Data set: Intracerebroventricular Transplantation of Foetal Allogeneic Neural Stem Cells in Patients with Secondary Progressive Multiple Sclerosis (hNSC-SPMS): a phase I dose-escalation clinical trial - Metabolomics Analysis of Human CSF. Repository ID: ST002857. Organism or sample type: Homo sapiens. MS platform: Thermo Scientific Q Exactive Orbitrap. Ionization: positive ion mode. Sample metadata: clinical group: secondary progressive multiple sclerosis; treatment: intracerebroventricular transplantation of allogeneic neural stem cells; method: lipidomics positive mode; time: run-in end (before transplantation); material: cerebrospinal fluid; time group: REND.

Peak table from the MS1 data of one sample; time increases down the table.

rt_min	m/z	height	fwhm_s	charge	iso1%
0.66	391.091	4.1e4	8	-	-
0.66	487.280	3.4e4	6	-	-
0.66	358.066	2.2e4	6	-	-
0.68	323.065	2.8e5	8	1	30
0.68	309.206	2.3e5	5	-	-
0.68	345.047	1.2e5	8	-	-
0.68	339.042	9.0e4	8	-	-
0.68	326.064	6.4e4	8	-	-
0.68	385.119	4.9e4	8	-	-
0.68	407.101	4.3e4	5	-	-
0.68	361.024	4.1e4	8	-	-
0.68	367.245	3.0e4	8	-	-
0.68	290.990	2.0e4	9	-	-
0.70	362.957	7.2e4	40	-	-
0.70	331.188	4.6e4	9	-	-
0.70	225.072	3.0e4	9	-	-
0.74	157.097	3.2e4	37	-	-
0.74	144.102	2.8e4	39	-	-
0.74	188.176	2.6e4	35	-	-
0.76	338.108	3.0e5	6	1	22
0.76	333.119	2.7e5	6	-	-
0.76	228.021	2.2e5	8	-	-
0.76	265.090	2.0e5	6	-	-
0.76	286.099	1.9e5	6	-	-
0.76	334.116	1.8e5	6	-	-
0.76	397.083	1.8e5	6	-	-
0.76	249.057	1.7e5	6	-	-
0.76	266.087	1.6e5	6	-	-
0.76	251.037	1.6e5	5	-	-
0.76	359.119	1.5e5	6	-	-
0.76	229.019	1.4e5	8	-	-
0.76	137.719	1.4e5	6	-	-
0.76	287.097	1.3e5	6	-	-
0.76	252.035	1.2e5	5	-	-
0.76	230.000	1.2e5	6	-	-
0.76	343.089	1.2e5	6	-	-
0.76	209.011	1.2e5	5	-	-
0.76	375.030	1.1e5	5	-	-
0.76	288.078	1.1e5	6	-	-
0.76	302.057	9.5e4	8	-	-
0.76	230.981	9.0e4	6	-	-
0.76	268.089	8.9e4	10	-	-
0.76	360.151	8.4e4	5	-	-
0.76	253.996	8.1e4	5	-	-
0.76	210.991	8.0e4	6	-	-
0.76	230.998	7.8e4	9	-	-
0.76	253.016	7.7e4	10	-	-
0.76	289.076	7.6e4	5	-	-
0.76	308.117	7.5e4	8	-	-
0.76	271.065	7.4e4	6	-	-
0.76	192.980	7.1e4	8	-	-
0.76	270.068	7.0e4	11	-	-
0.76	209.029	6.9e4	5	-	-
0.76	208.031	6.7e4	9	-	-
0.76	419.077	6.6e4	5	-	-
0.76	128.107	6.3e4	87	-	-
0.76	191.000	6.0e4	5	-	-
0.76	179.877	5.6e4	5	-	-
0.76	284.030	5.2e4	6	-	-
0.76	290.058	4.8e4	9	-	-
0.76	291.194	4.5e4	25	-	-
0.76	148.133	4.1e4	36	-	-
0.76	204.159	3.7e4	39	-	-
0.76	392.287	3.5e4	40	-	-
0.76	255.232	3.4e4	37	-	-
0.76	168.113	3.2e4	39	-	-
0.76	308.025	3.2e4	5	-	-
0.76	471.018	3.2e4	31	-	-
0.76	200.023	3.1e4	36	-	-
0.76	220.971	3.0e4	22	-	-
0.76	192.113	2.8e4	37	-	-
0.78	439.199	2.9e5	8	-	-
0.78	846.441	2.6e5	6	1	63
0.78	295.117	2.5e5	8	-	-
0.78	519.197	2.1e5	8	1	29
0.78	135.080	1.7e5	8	-	-
0.78	529.291	1.3e5	10	1	33
0.78	133.065	4.9e4	6	-	-
0.78	515.275	4.6e4	8	-	-
0.78	488.263	4.1e4	6	-	-
0.78	197.128	4.0e4	42	-	-
0.78	230.175	3.2e4	36	-	-
0.78	486.995	3.1e4	33	-	-
0.78	169.134	3.0e4	37	-	-
0.78	183.113	2.8e4	35	-	-
0.78	172.097	2.6e4	30	-	-
0.78	154.122	2.3e4	20	-	-
0.81	397.201	2.7e5	8	1	25
0.81	488.300	1.4e5	9	-	-
0.81	504.296	1.4e5	9	-	-
0.81	142.035	1.2e5	60	-	-
0.81	490.280	1.2e5	8	-	-
0.81	516.332	1.2e5	6	1	43
0.81	206.077	7.9e4	65	-	-
0.81	546.306	4.3e4	5	-	-
0.81	543.307	4.1e4	8	-	-
0.81	431.004	4.0e4	32	-	-
0.81	209.128	3.7e4	42	-	-
0.81	569.192	3.3e4	40	-	-
0.81	206.989	2.4e4	28	-	-
0.83	227.106	8.2e4	65	-	-
0.83	455.253	7.6e4	6	-	-
0.83	513.006	2.7e4	30	-	-
0.83	214.144	2.3e4	21	-	-
0.85	183.061	8.8e4	73	-	-
0.85	222.055	8.2e4	62	-	-
0.85	183.098	3.4e4	39	-	-
0.87	389.015	5.3e4	35	-	-
0.87	364.952	2.1e4	14	-	-
0.87	200.128	2.0e4	14	-	-
0.89	225.072	2.5e4	14	-	-
0.91	353.070	6.0e4	12	-	-
0.91	582.207	4.4e4	32	1	55
0.91	206.175	3.4e4	39	-	-
0.91	241.049	2.6e4	30	-	-
0.93	349.001	4.9e4	31	-	-
0.93	508.189	4.0e4	37	-	-
0.93	431.315	3.1e4	5	-	-
0.93	144.033	1.8e4	14	-	-
0.96	202.056	2.8e4	35	-	-
0.96	179.035	2.7e4	21	-	-
0.96	160.046	2.6e4	18	-	-
0.96	228.269	2.4e4	5	-	-
0.96	242.089	2.1e4	18	-	-
0.96	348.039	1.9e4	7	-	-
0.98	486.095	8.0e4	7	-	-
0.98	199.039	4.6e4	59	-	-
0.98	397.141	2.5e4	8	-	-
0.98	143.036	1.6e4	12	-	-
1.00	244.103	9.3e4	76	-	-
1.00	158.013	8.4e4	64	-	-
1.00	363.156	2.5e4	16	-	-
1.00	207.149	1.9e4	16	-	-
1.00	381.167	1.7e4	10	-	-
1.02	179.076	3.2e4	19	-	-
1.02	243.119	3.1e4	33	-	-
1.02	379.131	2.8e4	18	-	-
1.02	186.113	2.4e4	24	-	-
1.02	226.180	2.0e4	12	-	-
1.02	226.144	1.9e4	18	-	-
1.02	192.160	1.7e4	16	-	-
1.02	227.200	1.6e4	9	-	-
1.04	413.073	2.5e5	12	1	30
1.04	429.047	6.8e4	12	-	-
1.04	374.081	3.4e4	14	-	-
1.04	487.280	2.8e4	9	-	-
1.04	303.077	2.8e4	16	-	-
1.04	375.077	2.5e4	9	-	-
1.04	201.097	2.2e4	12	-	-
1.06	173.078	2.5e4	18	-	-
1.06	186.086	2.2e4	22	-	-
1.06	139.018	2.1e4	18	-	-
1.06	182.066	1.9e4	17	-	-
1.06	489.225	1.9e4	14	-	-
1.09	487.092	1.4e5	8	1	38
1.09	297.204	1.0e5	5	-	-
1.09	503.066	8.3e4	6	-	-
1.09	465.110	5.1e4	8	-	-
1.09	280.954	4.9e4	40	-	-
1.09	448.100	4.6e4	8	-	-
1.09	331.188	4.5e4	8	-	-
1.09	404.993	4.3e4	33	-	-
1.09	218.107	3.4e4	35	-	-
1.09	209.081	2.9e4	17	-	-
1.09	218.033	2.7e4	16	-	-
1.09	449.097	2.5e4	5	-	-
1.09	228.232	2.5e4	16	-	-
1.09	467.262	2.4e4	12	-	-
1.09	132.102	1.7e4	13	-	-
1.09	142.086	1.7e4	10	-	-
1.11	309.206	2.8e5	8	1	17
1.11	385.119	6.8e4	9	-	-
1.11	301.141	4.3e4	42	-	-
1.11	264.172	3.6e4	21	-	-
1.11	322.990	3.0e4	22	-	-
1.11	221.087	2.8e4	21	-	-
1.11	139.123	2.7e4	19	-	-
1.11	361.102	2.2e4	18	-	-
1.11	184.057	2.0e4	12	-	-
1.11	327.095	1.9e4	13	-	-
1.13	241.086	2.1e5	82	-	-
1.13	327.253	8.1e4	28	-	-
1.13	169.170	3.5e4	37	-	-
1.13	290.269	3.4e4	21	-	-
1.13	205.086	2.9e4	18	-	-
1.13	155.118	2.8e4	42	-	-
1.15	241.026	3.1e4	19	-	-
1.15	271.226	3.0e4	37	-	-
1.15	262.150	2.8e4	19	-	-
1.17	397.083	2.9e5	6	1	33
1.17	334.116	2.5e5	6	-	-
1.17	359.056	1.7e5	13	-	-
1.17	360.151	9.8e4	8	-	-
1.17	419.065	8.2e4	5	-	-
1.19	253.016	2.2e5	6	-	-
1.19	268.088	2.0e5	7	-	-
1.19	290.058	1.5e5	7	-	-
1.19	253.996	1.5e5	7	-	-
1.19	327.147	1.2e5	7	-	-
1.19	291.038	1.2e5	7	-	-
